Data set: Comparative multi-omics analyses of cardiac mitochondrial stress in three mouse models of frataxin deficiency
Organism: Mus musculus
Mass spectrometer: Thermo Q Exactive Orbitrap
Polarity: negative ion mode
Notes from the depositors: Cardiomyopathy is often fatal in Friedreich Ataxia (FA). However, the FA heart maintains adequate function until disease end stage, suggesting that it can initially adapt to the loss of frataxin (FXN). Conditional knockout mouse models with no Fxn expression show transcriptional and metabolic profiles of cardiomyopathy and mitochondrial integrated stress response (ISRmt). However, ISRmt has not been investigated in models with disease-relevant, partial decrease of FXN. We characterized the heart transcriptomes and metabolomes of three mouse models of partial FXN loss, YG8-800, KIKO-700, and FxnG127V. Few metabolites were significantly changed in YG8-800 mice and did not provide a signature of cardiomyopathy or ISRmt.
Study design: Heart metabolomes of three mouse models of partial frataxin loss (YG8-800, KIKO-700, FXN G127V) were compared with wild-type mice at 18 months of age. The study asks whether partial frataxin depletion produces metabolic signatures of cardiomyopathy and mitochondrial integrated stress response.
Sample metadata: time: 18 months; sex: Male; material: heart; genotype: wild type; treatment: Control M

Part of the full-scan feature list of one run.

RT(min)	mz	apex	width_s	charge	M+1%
12.70	292.941	5.0e4	9	-	-
12.70	118.025	4.5e4	14	-	-
12.70	194.876	4.1e4	12	-	-
12.70	245.006	3.9e4	15	-	-
12.70	171.139	3.8e4	31	-	-
12.70	117.038	3.4e4	294	-	-
12.70	221.984	3.0e4	10	-	-
12.70	121.039	2.7e4	218	-	-
12.70	397.889	2.5e4	10	-	-
12.70	176.874	1.8e4	7	-	-
12.72	96.974	4.9e4	16	-	-
12.72	624.800	4.2e4	18	-	-
12.72	96.975	3.8e4	15	-	-
12.72	188.056	2.6e4	22	-	-
12.72	791.319	2.5e4	6	-	-
12.72	180.041	1.9e4	6	-	-
12.75	194.956	1.4e5	14	-	-
12.75	338.988	4.9e4	13	-	-
12.75	412.870	4.8e4	39	-	-
12.75	359.015	3.3e4	11	-	-
12.75	155.071	3.0e4	328	-	-
12.75	159.965	2.9e4	36	-	-
12.77	478.921	6.5e4	15	-	-
12.77	100.040	4.6e4	52	-	-
12.77	125.044	3.1e4	98	-	-
12.77	80.975	3.0e4	289	-	-
12.77	804.788	3.0e4	14	-	-
12.77	414.886	2.0e4	18	-	-
12.77	204.991	1.8e4	6	-	-
12.79	261.038	7.2e4	13	-	-
12.79	128.040	2.8e4	8	-	-
12.79	241.012	2.6e4	15	-	-
12.79	130.060	2.3e4	32	-	-
12.81	119.976	2.2e4	21	-	-
12.81	114.002	2.1e4	289	-	-
12.81	169.025	1.9e4	36	-	-
12.81	205.071	1.8e4	15	-	-
12.83	261.026	7.4e4	19	-	-
12.83	137.940	6.2e4	28	-	-
12.83	630.817	4.3e4	32	-	-
12.83	289.115	2.7e4	11	-	-
12.83	728.794	2.5e4	19	-	-
12.83	190.966	2.2e4	62	-	-
12.83	163.061	2.1e4	30	-	-
12.83	160.061	2.0e4	50	-	-
12.83	171.030	1.9e4	285	-	-
12.83	117.075	1.8e4	21	-	-
12.85	552.953	6.4e4	18	-	-
12.85	116.983	5.2e4	22	-	-
12.85	650.929	2.9e4	15	-	-
12.85	181.062	2.9e4	355	-	-
12.85	259.008	2.4e4	9	-	-
12.85	154.975	2.4e4	18	-	-
12.85	428.846	2.1e4	22	-	-
12.85	122.976	2.1e4	18	-	-
12.85	327.114	2.1e4	32	-	-
12.85	165.055	2.0e4	8	-	-
12.85	162.077	2.0e4	14	-	-
12.85	197.045	1.7e4	8	-	-
12.85	157.025	1.7e4	17	-	-
12.87	118.030	2.4e4	19	-	-
12.87	116.043	2.2e4	285	-	-
12.87	119.039	1.7e4	18	-	-
12.87	127.034	1.6e4	15	-	-
12.87	201.077	1.5e4	9	-	-
12.87	145.025	1.5e4	8	-	-
12.87	112.056	1.4e4	12	-	-
12.89	178.884	4.8e4	23	-	-
12.89	672.912	4.5e4	13	-	-
12.89	694.893	2.7e4	14	-	-
12.89	455.979	2.6e4	13	-	-
12.89	128.031	2.4e4	14	-	-
12.89	175.051	2.3e4	210	-	-
12.89	177.048	2.2e4	13	-	-
12.89	125.900	2.2e4	23	-	-
12.89	164.994	1.8e4	19	-	-
12.89	260.125	1.8e4	6	-	-
12.89	213.186	1.8e4	10	-	-
12.89	296.008	1.5e4	13	-	-
12.92	476.958	1.2e5	15	-	-
12.92	574.935	1.1e5	17	-	-
12.92	431.035	3.0e4	13	-	-
12.92	770.888	2.3e4	11	-	-
12.92	308.057	1.5e4	23	-	-
12.94	197.895	8.5e4	21	-	-
12.94	378.981	7.6e4	15	-	-
12.94	89.021	3.7e4	15	-	-
12.94	358.948	2.9e4	12	-	-
12.94	596.917	2.7e4	14	-	-
12.94	341.025	2.4e4	15	-	-
12.94	222.008	2.2e4	13	-	-
12.94	276.936	1.9e4	22	-	-
12.94	196.025	1.4e4	17	-	-
12.96	289.033	7.3e4	16	-	-
12.96	532.842	6.1e4	32	-	-
12.96	629.134	5.9e4	13	-	-
12.96	387.010	4.9e4	10	-	-
12.96	96.960	2.8e4	27	-	-
12.96	304.991	2.8e4	17	-	-
12.96	155.010	2.5e4	18	-	-
12.96	250.145	1.9e4	35	-	-
12.96	253.093	1.5e4	14	-	-
12.96	137.967	1.4e4	9	-	-
12.98	250.002	5.5e4	14	-	-
12.98	194.900	3.6e4	24	-	-
12.98	330.870	2.4e4	24	-	-
12.98	177.048	2.4e4	23	-	-
12.98	198.893	2.2e4	19	-	-
12.98	171.041	2.0e4	26	-	-
12.98	136.991	1.6e4	23	-	-
13.00	98.967	4.7e4	38	-	-
13.00	204.999	2.8e4	18	-	-
13.00	182.009	2.4e4	121	-	-
13.00	652.799	2.1e4	13	-	-
13.00	200.056	1.6e4	13	-	-
13.02	314.019	9.7e4	13	-	-
13.02	137.986	5.7e4	22	-	-
13.02	240.018	4.9e4	10	-	-
13.02	149.988	2.3e4	12	-	-
13.02	236.902	1.8e4	9	-	-
13.04	210.008	8.0e4	10	-	-
13.04	336.887	7.7e4	23	-	-
13.04	198.959	2.9e4	38	-	-
13.04	404.053	2.0e4	21	-	-
13.07	254.913	7.8e4	17	-	-
13.07	128.040	2.7e4	15	-	-
13.07	260.975	2.4e4	23	-	-
13.07	110.044	2.0e4	28	-	-
13.07	180.041	1.9e4	14	-	-
13.07	181.091	1.3e4	13	-	-
13.09	104.043	2.1e4	17	-	-
13.09	456.846	1.7e4	10	-	-
13.11	198.918	6.7e4	45	-	-
13.11	298.931	3.7e4	22	-	-
13.11	425.080	3.2e4	13	-	-
13.11	185.045	1.9e4	28	-	-
13.11	146.013	1.6e4	16	-	-
13.11	177.055	1.5e4	9	-	-
13.11	125.061	1.4e4	9	-	-
13.11	193.050	1.4e4	14	-	-
13.11	330.879	1.3e4	9	-	-
13.13	434.864	7.4e4	28	-	-
13.13	414.858	4.1e4	37	-	-
13.13	534.818	2.5e4	17	-	-
13.13	128.040	2.3e4	81	-	-
13.13	554.824	2.0e4	12	-	-
13.13	113.026	1.7e4	26	-	-
13.15	342.558	4.0e4	12	-	-
13.15	145.041	2.7e4	133	-	-
13.15	160.040	2.6e4	36	-	-
13.15	204.030	2.4e4	159	-	-
13.15	115.023	2.0e4	26	-	-
13.15	127.999	2.0e4	24	-	-
13.15	159.041	1.9e4	28	-	-
13.15	157.025	1.5e4	14	-	-
13.15	205.025	1.4e4	10	-	-
13.17	133.006	7.7e4	18	-	-
13.17	349.022	3.4e4	20	-	-
13.17	112.987	2.9e4	14	-	-
13.17	201.135	2.6e4	18	-	-
13.17	144.038	2.1e4	27	-	-
13.17	284.267	1.5e4	27	-	-
13.20	238.976	4.4e4	9	-	-
13.20	138.056	4.3e4	357	-	-
13.20	121.041	3.7e4	14	-	-
13.20	267.036	2.8e4	12	-	-
13.20	89.028	1.8e4	14	-	-
13.20	143.021	1.8e4	13	-	-
13.20	140.072	1.7e4	58	-	-
13.20	244.985	1.6e4	6	-	-
13.20	185.057	1.6e4	28	-	-
13.22	350.950	7.7e4	13	-	-
13.22	99.020	5.8e4	498	-	-
13.22	686.122	4.0e4	17	-	-
13.22	470.908	3.7e4	10	-	-
13.22	352.926	3.2e4	10	-	-
13.22	115.007	2.7e4	15	-	-
13.22	199.097	2.0e4	15	-	-
13.22	338.988	1.9e4	13	-	-
13.22	236.999	1.5e4	9	-	-
13.24	289.017	1.1e5	9	-	-
13.24	372.931	4.3e4	12	-	-
13.24	132.805	3.9e4	15	-	-
13.24	215.017	3.3e4	15	-	-
13.24	125.900	2.7e4	46	-	-
13.24	149.036	2.7e4	88	-	-
13.24	174.983	2.4e4	5	-	-
13.24	139.023	2.4e4	35	-	-
13.24	268.916	2.4e4	18	-	-
13.24	215.005	2.2e4	14	-	-
13.24	144.981	2.1e4	149	-	-
13.24	148.023	2.1e4	18	-	-
13.24	118.005	2.0e4	97	-	-
13.24	154.996	2.0e4	10	-	-
13.24	331.947	1.9e4	14	-	-
13.24	117.075	1.6e4	10	-	-
13.26	386.969	6.8e4	9	-	-
13.26	290.981	5.3e4	12	-	-
13.26	232.939	5.0e4	17	-	-
13.26	266.967	2.9e4	10	-	-
13.26	230.982	2.6e4	9	-	-
13.26	185.118	2.6e4	263	-	-
13.26	579.986	2.5e4	8	-	-
13.26	132.643	2.5e4	11	-	-
13.26	350.938	2.3e4	9	-	-
13.26	106.041	2.3e4	54	-	-
13.26	161.006	2.0e4	10	-	-
13.26	236.988	1.7e4	13	-	-
13.26	209.056	1.6e4	8	-	-
13.26	154.034	1.6e4	14	-	-
13.28	117.056	7.1e4	33	-	-
13.28	133.225	2.9e4	9	-	-
13.28	162.056	2.2e4	280	-	-
13.28	169.098	2.0e4	21	-	-
13.28	137.072	1.4e4	17	-	-
13.30	460.028	1.0e5	11	-	-
13.30	175.025	3.3e4	44	-	-
13.30	482.009	3.0e4	14	-	-
13.30	192.066	2.9e4	258	-	-
13.30	114.030	2.8e4	31	-	-
13.32	476.958	1.3e5	19	-	-
13.32	622.080	9.0e4	13	-	-
13.32	133.024	5.7e4	13	-	-
13.32	168.030	5.4e4	350	-	-
13.32	574.936	5.1e4	19	-	-
13.32	415.026	3.9e4	10	-	-
13.32	96.987	3.4e4	35	-	-
13.32	158.126	2.2e4	47	-	-
13.32	133.001	2.2e4	11	-	-
13.32	615.085	2.2e4	19	-	-
13.32	130.014	2.1e4	281	-	-
13.32	685.005	2.1e4	11	-	-
13.32	119.025	2.1e4	20	-	-
13.32	162.077	2.0e4	268	-	-
13.32	92.034	1.7e4	50	-	-
13.34	117.008	4.0e4	18	-	-
13.34	535.036	3.1e4	14	-	-
13.34	237.098	2.6e4	356	-	-
13.34	233.030	2.5e4	189	-	-
13.34	401.029	2.4e4	8	-	-
13.34	100.012	2.0e4	21	-	-
13.34	138.039	1.9e4	21	-	-
13.37	117.056	7.5e4	250	-	-
13.37	191.056	6.9e4	413	-	-
13.37	536.068	4.6e4	14	-	-
13.37	259.035	4.1e4	10	-	-
13.37	303.012	3.1e4	17	-	-
13.37	144.045	2.5e4	258	-	-
13.37	409.067	2.2e4	18	-	-
13.37	173.118	2.1e4	162	-	-
13.37	121.004	1.6e4	192	-	-
13.39	139.040	4.1e4	287	-	-
13.39	162.031	4.1e4	115	-	-
13.39	472.062	2.8e4	13	-	-
13.39	212.980	2.7e4	10	-	-
13.39	128.030	2.5e4	34	-	-
13.39	183.066	1.7e4	19	-	-
13.39	174.019	1.6e4	13	-	-
13.41	639.010	8.1e4	14	-	-
13.41	429.020	5.1e4	14	-	-
13.41	779.080	4.3e4	10	-	-
13.41	281.004	4.0e4	13	-	-
13.41	736.987	3.8e4	14	-	-
13.41	126.056	3.1e4	286	-	-
13.41	384.034	2.3e4	18	-	-
13.41	196.025	2.2e4	17	-	-
13.41	231.006	2.0e4	98	-	-
13.41	316.981	1.9e4	13	-	-
13.41	192.103	1.9e4	9	-	-
13.41	125.061	1.7e4	36	-	-
13.43	541.034	7.9e4	14	-	-
13.43	199.001	5.8e4	14	-	-
13.43	617.028	4.7e4	13	-	-
13.43	825.076	2.4e4	10	-	-
13.43	197.057	2.2e4	250	-	-
13.45	341.025	1.0e5	17	-	-
13.45	454.976	9.5e4	18	-	-
13.45	182.997	6.8e4	13	-	-
13.45	387.081	5.2e4	15	-	-
13.45	801.063	4.3e4	10	-	-
13.45	259.011	4.1e4	10	-	-
13.45	431.035	2.9e4	13	-	-
13.45	758.969	2.4e4	13	-	-
13.45	250.145	1.8e4	246	-	-
13.45	170.082	1.8e4	36	-	-
13.45	119.039	1.5e4	10	-	-
13.45	205.072	1.4e4	13	-	-
13.47	358.948	1.4e5	13	-	-
13.47	357.070	2.7e4	14	-	-
13.47	206.046	1.5e4	27	-	-
13.49	125.024	9.5e4	413	-	-
13.49	149.988	2.4e4	25	-	-
13.49	195.041	2.0e4	258	-	-
13.49	109.000	1.7e4	35	-	-
13.49	191.046	1.6e4	47	-	-
13.51	467.044	6.0e4	13	-	-
13.51	254.913	4.1e4	21	-	-
13.51	416.966	3.2e4	9	-	-
13.51	498.940	2.9e4	23	-	-
13.51	131.054	2.3e4	109	-	-
13.51	274.872	1.9e4	17	-	-
13.54	296.008	8.1e4	31	-	-
13.54	596.917	2.2e4	22	-	-
13.54	170.997	2.2e4	81	-	-
13.54	128.039	1.9e4	26	-	-
13.54	98.036	1.5e4	17	-	-
13.54	178.884	1.4e4	9	-	-
13.56	742.067	6.5e4	16	-	-
13.56	112.987	2.8e4	17	-	-
13.56	200.056	1.4e4	10	-	-
13.58	402.995	9.6e4	16	-	-
13.58	177.047	2.4e4	26	-	-
13.58	114.030	2.3e4	43	-	-
13.58	119.039	1.9e4	18	-	-
13.58	137.044	1.6e4	12	-	-
13.58	191.010	1.4e4	25	-	-
13.58	198.077	1.3e4	27	-	-
13.60	165.019	1.1e5	26	-	-
13.60	198.918	4.3e4	18	-	-
13.60	150.001	3.7e4	5	-	-
13.60	137.987	3.2e4	21	-	-
13.60	160.061	2.0e4	242	-	-
13.60	135.895	1.8e4	7	-	-
13.60	117.023	1.8e4	13	-	-
13.60	564.063	1.6e4	8	-	-
13.60	117.929	1.4e4	18	-	-
13.62	423.022	6.2e4	12	-	-
13.62	306.940	5.7e4	14	-	-
13.62	180.041	1.9e4	51	-	-
13.62	316.044	1.7e4	9	-	-
13.65	135.034	2.2e4	17	-	-
13.65	119.024	1.8e4	64	-	-
13.65	181.947	1.7e4	10	-	-
13.65	128.072	1.6e4	84	-	-
13.65	238.003	1.5e4	10	-	-
13.67	72.009	2.1e4	251	-	-
13.67	193.050	1.5e4	12	-	-
13.67	174.020	1.4e4	10	-	-
13.69	254.959	4.9e4	27	-	-
13.69	336.887	4.1e4	17	-	-
13.69	298.931	4.1e4	19	-	-
13.69	228.996	4.0e4	13	-	-
13.69	326.973	3.2e4	10	-	-
13.69	308.057	1.3e4	10	-	-
13.71	338.066	1.3e5	22	-	-
13.71	505.988	1.3e5	48	1	14
13.71	288.084	3.5e4	17	-	-
13.71	263.475	3.5e4	29	-	-
13.71	412.882	3.4e4	16	-	-
13.71	280.013	3.2e4	30	-	-
13.71	243.062	3.0e4	21	-	-
13.71	238.981	2.4e4	61	-	-
13.71	292.915	2.1e4	55	-	-
13.71	587.979	2.0e4	30	-	-
13.71	434.864	1.9e4	16	-	-
13.71	169.025	1.9e4	55	-	-
13.71	412.870	1.8e4	13	-	-
13.71	282.957	1.5e4	16	-	-
13.73	272.000	3.2e4	15	-	-
13.73	119.039	1.8e4	46	-	-
13.73	156.001	1.7e4	169	-	-
13.73	110.001	1.5e4	40	-	-
13.75	152.986	8.8e4	18	-	-
13.78	261.073	2.8e4	13	-	-
13.78	247.166	2.7e4	22	-	-
13.78	108.996	1.9e4	239	-	-
13.80	339.069	1.8e4	13	-	-
13.80	117.023	1.7e4	21	-	-
13.80	180.017	1.4e4	17	-	-
13.80	185.057	1.3e4	8	-	-
13.82	829.079	3.2e4	14	-	-
13.82	173.009	2.0e4	56	-	-
13.82	851.060	1.9e4	13	-	-
13.82	392.077	1.7e4	10	-	-
13.82	807.097	1.7e4	10	-	-
13.82	327.114	1.4e4	13	-	-
13.82	175.040	1.3e4	9	-	-
13.84	282.029	1.1e5	14	-	-
13.84	634.130	5.4e4	15	-	-
13.84	293.486	2.5e4	23	-	-
13.84	185.045	1.7e4	18	-	-
13.86	128.030	2.1e4	92	-	-
13.88	709.121	1.3e5	15	1	25
13.88	731.103	9.3e4	15	1	23
13.88	192.023	4.2e4	52	-	-
13.88	649.092	2.7e4	18	-	-
13.88	219.051	2.0e4	17	-	-
13.88	635.125	1.9e4	10	-	-
13.88	229.046	1.5e4	8	-	-
13.90	190.036	4.8e4	14	-	-
13.90	247.057	4.1e4	12	-	-
13.90	655.109	3.9e4	17	-	-
13.90	150.001	3.8e4	21	-	-
13.90	753.084	3.4e4	17	-	-
13.90	177.048	2.8e4	58	-	-
13.90	325.071	2.8e4	10	-	-
13.90	205.025	1.5e4	48	-	-
13.93	152.002	3.8e4	20	-	-
13.93	144.992	1.8e4	229	-	-
13.93	747.069	1.7e4	12	-	-
